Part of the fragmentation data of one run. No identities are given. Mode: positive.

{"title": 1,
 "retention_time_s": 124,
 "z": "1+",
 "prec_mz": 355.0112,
 "m_z": [238.9855,247.0617,264.9530,292.9690,294.9901,308.9986,310.9894,337.0426],
 "height": [5,14,3,42,59,100,18,57]}

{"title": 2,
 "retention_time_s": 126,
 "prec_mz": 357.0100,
 "m_z": [143.0814,160.0605,229.0813,240.9975,247.0924,248.0955,252.9971,267.0126,295.0093,295.9938,296.9873,310.0090,311.0029,313.0180,338.9977,357.0084],
 "height": [2,1,1,1,11,1,2,3,1,1,17,1,15,2,2,100]}

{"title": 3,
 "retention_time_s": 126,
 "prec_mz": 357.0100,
 "m_z": [240.9864,247.1835,294.0635,295.0851,296.1110,297.0196,298.0437,310.3867,311.0433,311.8800,313.0636,338.1531,339.0263,339.9482],
 "height": [6,10,8,48,7,43,7,13,100,10,11,8,53,7]}

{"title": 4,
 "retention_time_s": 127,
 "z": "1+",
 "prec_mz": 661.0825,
 "m_z": [293.1282,399.1137,502.0279,527.0765,528.0434,529.0455,541.1056,542.0557,544.4332,553.0998,554.1651,588.3511,599.1790,603.0700,614.9496,617.4293,643.4139,661.0859],
 "height": [6,2,3,5,48,6,9,3,3,15,5,2,3,6,3,3,2,100]}

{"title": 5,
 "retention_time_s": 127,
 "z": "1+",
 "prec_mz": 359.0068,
 "m_z": [229.2853,243.0376,247.1856,255.0993,258.9376,269.2435,297.1291,298.1703,299.0243,299.7999,312.1453,313.1077,314.0482,315.1183,339.1894,340.1956,341.0656,341.9041],
 "height": [5,7,18,6,6,9,49,15,70,4,10,100,7,13,6,15,68,14]}

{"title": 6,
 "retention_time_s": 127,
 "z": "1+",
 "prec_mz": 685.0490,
 "m_z": [362.0134,363.0122,392.9834,421.1175,523.9023,533.0759,552.2428,564.8677,566.0513,576.9050,578.0170,638.4382,639.0848,640.1797,641.0728,665.0817,667.0509,668.0748],
 "height": [8,9,18,9,9,19,18,29,11,63,14,18,100,27,16,8,68,18]}

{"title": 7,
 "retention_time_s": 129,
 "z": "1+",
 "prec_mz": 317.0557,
 "m_z": [256.1158,271.0234,271.9920,289.1294,299.0913],
 "height": [7,100,4,58,52]}

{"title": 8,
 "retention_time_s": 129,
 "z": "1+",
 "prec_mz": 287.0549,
 "m_z": [224.9912,243.0447,269.0193],
 "height": [24,10,100]}

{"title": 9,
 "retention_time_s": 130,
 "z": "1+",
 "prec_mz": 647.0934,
 "m_z": [331.0158,335.1472,347.2257,480.1872,511.3201,513.1391,538.9642,540.0930,547.2667,557.0388,587.1477,589.2278,597.3518,600.9894,615.2283,617.7114,629.2065,630.1843],
 "height": [17,8,11,9,10,8,100,12,9,18,10,15,10,23,37,9,80,19]}

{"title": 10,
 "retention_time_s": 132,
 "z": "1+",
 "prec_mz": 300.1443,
 "m_z": [113.1267,136.8764,153.9951,168.0401,169.0518,197.1012,199.2313,201.9348,226.9751,228.1524,243.9690,254.2488,255.0894,256.0537,272.0974,274.1934,282.0558,283.0878],
 "height": [4,6,23,9,5,7,4,7,5,5,9,9,11,100,27,10,84,29]}

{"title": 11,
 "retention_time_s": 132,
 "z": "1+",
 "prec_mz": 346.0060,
 "m_z": [112.0994,115.1229,168.0345,186.0086,186.0453,196.0404,199.0164,212.0240,214.0520,229.9985,232.0618,242.0098,243.0063,258.0291,284.0201,285.9995,302.0216,328.0096],
 "height": [41,6,7,8,14,7,13,16,33,10,10,11,26,100,21,9,44,6]}

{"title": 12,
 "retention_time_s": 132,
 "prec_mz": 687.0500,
 "m_z": [287.0553,331.0449,332.0485,370.9966,394.9623,395.9670,526.0129,535.0507,554.0090,567.0368,579.0433,597.0531,641.0436,687.0468],
 "height": [2,10,1,3,1,1,1,1,2,1,2,1,2,100]}

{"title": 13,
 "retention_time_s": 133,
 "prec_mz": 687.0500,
 "m_z": [186.8407,285.0656,370.8893,372.0732,535.0156,557.2603,566.9948,569.2362,586.5478,629.0954,641.0485,642.1097,643.0995,651.2363,655.6301,668.3655,669.2035,670.0956],
 "height": [23,26,65,25,23,25,22,22,35,32,100,58,42,56,77,48,94,27]}

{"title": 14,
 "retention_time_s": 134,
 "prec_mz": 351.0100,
 "m_z": [159.0499,171.0485,172.0887,174.0494,217.0137,218.1467,219.1419,235.0451,262.8606,273.2245,291.1086,293.0905,305.1632,306.2492,306.9247,332.3457,333.1154,334.1566],
 "height": [4,24,11,4,5,20,11,4,30,4,7,6,9,7,100,8,35,5]}

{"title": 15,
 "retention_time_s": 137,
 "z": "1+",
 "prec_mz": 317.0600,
 "m_z": [182.0426,183.0460,231.0558,243.0554,258.0783,271.0508,289.0613,299.0457,317.0566],
 "height": [1,1,1,1,1,5,17,4,100]}

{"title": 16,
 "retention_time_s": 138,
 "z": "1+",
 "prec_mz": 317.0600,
 "m_z": [159.0823,182.0137,203.1885,254.1957,256.2549,269.1893,270.2960,271.0615,273.2040,285.1371,289.0042,298.0930,299.1196,300.1121],
 "height": [4,3,6,9,11,3,4,63,12,9,38,13,100,11]}

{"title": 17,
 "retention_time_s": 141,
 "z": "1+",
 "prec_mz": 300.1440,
 "m_z": [154.1187,197.8952,214.9943,235.9586,240.2339,241.0986,255.1401,256.0110,257.2188,266.0413,267.0736,268.1170,272.1930,282.0068,283.0671],
 "height": [8,47,10,4,6,3,7,60,3,7,3,5,4,100,66]}

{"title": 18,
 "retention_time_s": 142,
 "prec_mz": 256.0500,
 "m_z": [116.0692,117.0034,148.0752,149.1212,156.0450,157.1382,157.9417,188.0921,189.1424,190.0846,195.0805,196.0281,210.1835,214.0236,220.2064,237.0865,238.1295,239.0982],
 "height": [16,45,14,13,20,40,59,50,14,75,15,32,54,21,27,32,100,31]}

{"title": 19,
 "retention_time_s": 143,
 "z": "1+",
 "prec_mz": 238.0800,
 "m_z": [104.0498,126.9280,141.0043,144.1443,148.0801,166.1324,167.0865,167.9704,169.0887,190.8990,194.1341,205.9817,211.0120,212.1995,220.1836,222.1323],
 "height": [4,100,9,28,6,19,19,47,4,18,10,7,48,15,4,7]}

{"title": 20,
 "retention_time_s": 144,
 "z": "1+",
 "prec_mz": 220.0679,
 "m_z": [80.0961,86.0647,110.0184,119.0183,124.1416,135.1294,149.0811,157.1695,160.0721,161.1009,161.9507,173.1598,176.0518,178.1605,184.8523,203.1953],
 "height": [45,14,29,11,5,35,11,48,48,70,39,42,45,23,37,100]}

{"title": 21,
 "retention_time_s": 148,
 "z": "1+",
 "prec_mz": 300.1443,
 "m_z": [197.9533,256.1041,282.0196,283.2089],
 "height": [8,17,100,86]}

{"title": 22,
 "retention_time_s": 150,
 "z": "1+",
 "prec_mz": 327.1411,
 "m_z": [89.0563,132.9624,136.8994,177.0605,194.9950,197.0098,221.0886,223.1180,225.1283,239.1640,245.0530,251.0693,253.0108,265.0657,281.0606,283.1287,309.1751,318.2444],
 "height": [28,100,6,43,5,6,21,5,13,17,8,7,34,7,17,16,26,4]}

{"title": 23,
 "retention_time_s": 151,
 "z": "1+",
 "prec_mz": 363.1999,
 "m_z": [125.0950,193.0223,203.1993,209.1005,220.0212,222.2337,253.1998,267.1007,271.2501,273.2616,273.9869,281.0694,289.0712,303.1682,305.2379,331.2089,345.2738,346.2644],
 "height": [15,72,10,19,13,22,13,10,11,10,14,39,100,43,13,36,31,14]}

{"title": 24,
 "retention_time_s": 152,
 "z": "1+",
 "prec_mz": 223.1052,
 "m_z": [117.1357,123.1535,126.9457,127.8649,149.0856,150.0981,153.0897,153.9750,163.0817,166.0634,167.1953,177.1007,180.9722,191.0247,194.9790,205.1253],
 "height": [8,4,52,22,11,5,4,4,3,8,5,6,16,100,7,21]}

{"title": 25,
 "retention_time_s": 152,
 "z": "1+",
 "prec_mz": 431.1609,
 "m_z": [193.0154,208.9259,231.1626,260.9957,271.0642,283.1198,318.8830,320.8338,327.1617,343.0976,349.0384,357.1828,371.0872,373.1259,395.1991,396.0707,413.2691,414.1616],
 "height": [100,5,5,50,6,6,5,14,4,7,73,6,12,5,5,4,6,5]}

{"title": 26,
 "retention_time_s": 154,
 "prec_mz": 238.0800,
 "m_z": [90.0446,91.8932,127.0353,140.0958,141.0511,156.0851,169.0458,222.0475,223.2166,238.0786],
 "height": [1,1,18,1,1,1,14,1,1,100]}

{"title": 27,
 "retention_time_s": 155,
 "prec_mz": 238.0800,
 "m_z": [126.9602,143.9602,166.0252,167.0349,167.9785,191.0683,211.0537,212.0185,221.9952],
 "height": [100,34,17,13,69,6,50,10,9]}

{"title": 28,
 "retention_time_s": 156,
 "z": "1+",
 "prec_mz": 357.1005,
 "m_z": [128.9546,144.9280,186.9122,193.0948,206.2205,215.0770,225.0515],
 "height": [4,7,35,100,3,17,4]}

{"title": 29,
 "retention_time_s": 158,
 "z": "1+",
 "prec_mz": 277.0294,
 "m_z": [159.1303,165.0954,172.8327,253.9511],
 "height": [100,96,80,91]}

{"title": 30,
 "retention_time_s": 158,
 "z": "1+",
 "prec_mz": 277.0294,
 "m_z": [93.0871,112.9213,125.0163,128.9095,152.9933,163.1098,172.1215,193.1611,195.1599,204.2011,231.2685,235.1843,244.9981,249.2523,259.0067],
 "height": [9,8,7,21,35,33,14,11,25,5,100,30,72,23,41]}

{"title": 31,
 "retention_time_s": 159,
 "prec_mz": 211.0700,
 "m_z": [127.0354,143.9030,148.0320,166.1021,168.0868,191.1868,192.1042,192.9930,194.0939],
 "height": [24,3,15,81,100,18,22,56,30]}

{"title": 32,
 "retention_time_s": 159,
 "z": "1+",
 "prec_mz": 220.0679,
 "m_z": [80.0556,137.0638,137.9933,148.1835,192.0886,203.2149],
 "height": [21,77,100,23,16,12]}

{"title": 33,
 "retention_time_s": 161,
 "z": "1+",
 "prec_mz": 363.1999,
 "m_z": [145.0623,149.1278,175.1540,193.1243,211.8684,215.1063,259.3123,267.0371,279.1077,281.1149,289.0353,307.1557,307.7815,309.2300,317.3812,327.3176,331.2227,345.3362],
 "height": [4,11,12,68,5,38,5,7,9,24,20,100,6,8,9,15,6,10]}

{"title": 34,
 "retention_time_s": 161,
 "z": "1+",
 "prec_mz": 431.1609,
 "m_z": [98.9843,128.9536,144.9276,146.9397,158.9662,160.9022,193.0947,233.0400,255.0190,283.0367,349.1233],
 "height": [7,3,44,3,8,4,10,22,4,3,100]}

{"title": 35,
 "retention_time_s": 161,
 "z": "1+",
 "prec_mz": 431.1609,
 "m_z": [193.0188,261.0454,267.0412,308.8629,332.8866,343.1451,349.0365,371.0770],
 "height": [61,13,6,9,4,6,100,6]}

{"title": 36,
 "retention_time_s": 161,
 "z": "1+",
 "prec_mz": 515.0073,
 "m_z": [104.9921,186.9954,268.9986],
 "height": [34,100,50]}

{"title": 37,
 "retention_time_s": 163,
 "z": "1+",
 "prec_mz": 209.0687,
 "m_z": [167.1138,209.0686],
 "height": [3,100]}

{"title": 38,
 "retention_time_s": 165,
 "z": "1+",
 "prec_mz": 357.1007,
 "m_z": [91.9660,98.9973,108.1340,126.9048,128.9540,144.9273,155.9476,186.9120,193.0948,215.0771,225.0516,232.8386,274.9108,307.7740,329.8308,338.2335],
 "height": [4,3,3,4,10,9,4,28,100,9,5,4,6,3,4,4]}

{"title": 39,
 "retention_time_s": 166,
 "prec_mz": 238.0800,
 "m_z": [127.0353,134.0460,143.1162,169.0460,197.8190,222.0481,238.0786],
 "height": [40,2,1,13,1,4,100]}

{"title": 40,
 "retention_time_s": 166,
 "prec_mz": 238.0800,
 "m_z": [126.9532,141.0152,141.9760,142.8468,143.9764,163.1984,165.9658,167.1991,168.1020,194.2426,211.0079,211.9877,222.0698],
 "height": [100,4,7,7,33,3,23,13,49,8,58,6,5]}

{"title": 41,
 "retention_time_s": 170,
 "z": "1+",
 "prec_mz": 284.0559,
 "m_z": [62.9506,133.0876,134.0219,170.8112,195.0985,202.2106,205.0845,206.0310,207.1981,220.0873,253.1594,265.0955,266.2238,267.2152],
 "height": [4,3,5,7,5,5,100,10,5,74,6,4,17,8]}

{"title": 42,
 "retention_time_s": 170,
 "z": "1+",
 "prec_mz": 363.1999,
 "m_z": [185.0808,193.0402,195.1026,213.1090,223.1251,233.0892,267.2451,281.0195,288.1259,289.0154,291.1736,297.1632,303.1388,305.1317,307.1667,309.1403,327.2173,345.2239],
 "height": [11,39,23,31,10,11,32,45,9,16,32,21,31,16,79,56,100,74]}

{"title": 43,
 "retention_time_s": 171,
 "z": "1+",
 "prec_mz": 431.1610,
 "m_z": [193.1139,212.9635,241.1522,261.0789,269.1121,271.2099,285.1100,295.0465,299.1317,301.1756,321.0004,327.1823,343.1525,349.1183,357.2035,371.2073,373.0428,413.1989],
 "height": [95,12,9,27,9,9,25,9,12,17,30,11,43,100,14,9,10,11]}

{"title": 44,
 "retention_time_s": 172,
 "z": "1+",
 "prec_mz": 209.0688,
 "m_z": [116.1150,118.0980,125.0040,128.1137,135.0802,143.1678,181.0741,209.0706],
 "height": [1,1,1,2,1,1,1,100]}

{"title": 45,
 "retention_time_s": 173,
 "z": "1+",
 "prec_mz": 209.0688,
 "m_z": [83.0610,98.9276,103.0793,135.0337,136.0816,137.0837,148.9648,151.1172,152.8447,163.0661,165.2101,173.0976,181.1478,191.1519,192.0940],
 "height": [5,7,3,8,5,5,26,4,7,29,6,8,6,100,56]}

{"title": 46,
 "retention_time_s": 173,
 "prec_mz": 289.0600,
 "m_z": [220.0683,245.0477,246.0512,247.0446],
 "height": [4,4,23,100]}

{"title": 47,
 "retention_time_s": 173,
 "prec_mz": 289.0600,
 "m_z": [84.9643,166.1345,219.9996,229.0831,230.1360,246.0266,247.0135,271.2294],
 "height": [5,4,8,19,6,13,100,5]}

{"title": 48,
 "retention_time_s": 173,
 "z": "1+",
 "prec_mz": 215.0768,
 "m_z": [214.0897,214.1413,215.0374,215.0770,215.1266,215.1432,215.1776],
 "height": [35,47,31,100,10,14,1]}

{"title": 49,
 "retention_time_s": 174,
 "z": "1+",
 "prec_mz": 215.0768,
 "m_z": [109.1211,138.9783,140.9500,145.1293,159.0732,169.1075,171.2035,172.1360,173.0611,183.0961,187.2326,188.2079,197.2375],
 "height": [19,32,55,6,18,14,62,22,58,100,47,13,84]}

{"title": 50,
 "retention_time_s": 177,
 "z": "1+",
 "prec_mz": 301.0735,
 "m_z": [259.0633,301.0741],
 "height": [100,66]}

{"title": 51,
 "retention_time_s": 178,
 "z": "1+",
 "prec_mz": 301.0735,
 "m_z": [240.2744,259.0510,259.8181,282.9936],
 "height": [12,100,4,5]}

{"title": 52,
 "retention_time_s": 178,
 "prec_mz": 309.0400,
 "m_z": [117.0912,129.0730,140.9908,169.0459,170.0495,171.1203,176.1096,220.0683,221.0718,222.0755,238.0788,239.0822,240.0853,290.1038,309.0401],
 "height": [2,4,1,1,1,3,1,5,14,2,5,21,3,2,100]}

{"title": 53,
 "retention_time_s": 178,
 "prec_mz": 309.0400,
 "m_z": [101.1317,114.9976,117.0349,171.0960,175.0684,176.0913,177.0446,193.1116,218.1449,221.0838,233.1651,238.1093,239.2182,249.1010,251.1801,263.1878,290.1395,291.2371],
 "height": [12,10,100,16,97,21,9,40,13,9,45,10,23,12,39,10,28,28]}

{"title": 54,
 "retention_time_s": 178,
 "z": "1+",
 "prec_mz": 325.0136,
 "m_z": [135.9048,140.9905,142.0971,174.1485,193.0857,209.0807,210.1581,212.1191,226.8853,237.1073,241.9290,249.1939,250.1970,254.1488,266.7986,274.8078],
 "height": [10,10,29,20,12,10,10,18,14,19,10,100,14,28,9,10]}

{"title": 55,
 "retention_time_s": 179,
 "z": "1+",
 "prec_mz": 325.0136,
 "m_z": [123.0303,164.9132,193.0330,195.2284,210.2504,212.2097,223.1200,237.1324,249.2745,251.0015,254.1909,256.1837,267.2271,279.1306,289.3235,306.1119,307.1635,308.3228],
 "height": [12,9,17,7,16,14,8,12,24,13,22,8,15,28,12,21,100,11]}

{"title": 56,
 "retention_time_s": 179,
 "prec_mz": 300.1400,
 "m_z": [259.0632,282.0413,300.1442],
 "height": [9,1,100]}

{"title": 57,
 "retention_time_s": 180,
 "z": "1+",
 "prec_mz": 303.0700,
 "m_z": [259.0636,260.0670,261.0604,303.0712],
 "height": [3,21,100,64]}

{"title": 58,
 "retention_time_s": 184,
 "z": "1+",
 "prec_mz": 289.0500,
 "m_z": [245.0477,246.0512,247.0447],
 "height": [4,27,100]}

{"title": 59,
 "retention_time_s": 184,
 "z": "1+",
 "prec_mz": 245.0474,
 "m_z": [84.9918,125.0874,130.1293,146.9273,159.0635,171.0330,183.1257,185.0928,189.1173,195.1808,196.9771,209.1485,210.0179,210.9693,215.0874,216.9984,226.0330,227.1047],
 "height": [16,23,24,7,42,6,7,35,23,6,14,11,19,16,33,34,10,100]}

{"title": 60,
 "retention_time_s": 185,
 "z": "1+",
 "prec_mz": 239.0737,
 "m_z": [126.9543,133.0436,140.9634,142.0710,143.9909,165.9789,167.0292,167.9858,183.0268,191.0547,211.0137,212.0189,221.1363,222.0122],
 "height": [100,3,4,3,38,21,12,52,5,5,62,8,7,8]}

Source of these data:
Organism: Homo sapiens
Mass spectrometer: LTQ Velos ETD
Method: LC-MS/MS lipidomics, positive mode
Material: blood plasma
Clinical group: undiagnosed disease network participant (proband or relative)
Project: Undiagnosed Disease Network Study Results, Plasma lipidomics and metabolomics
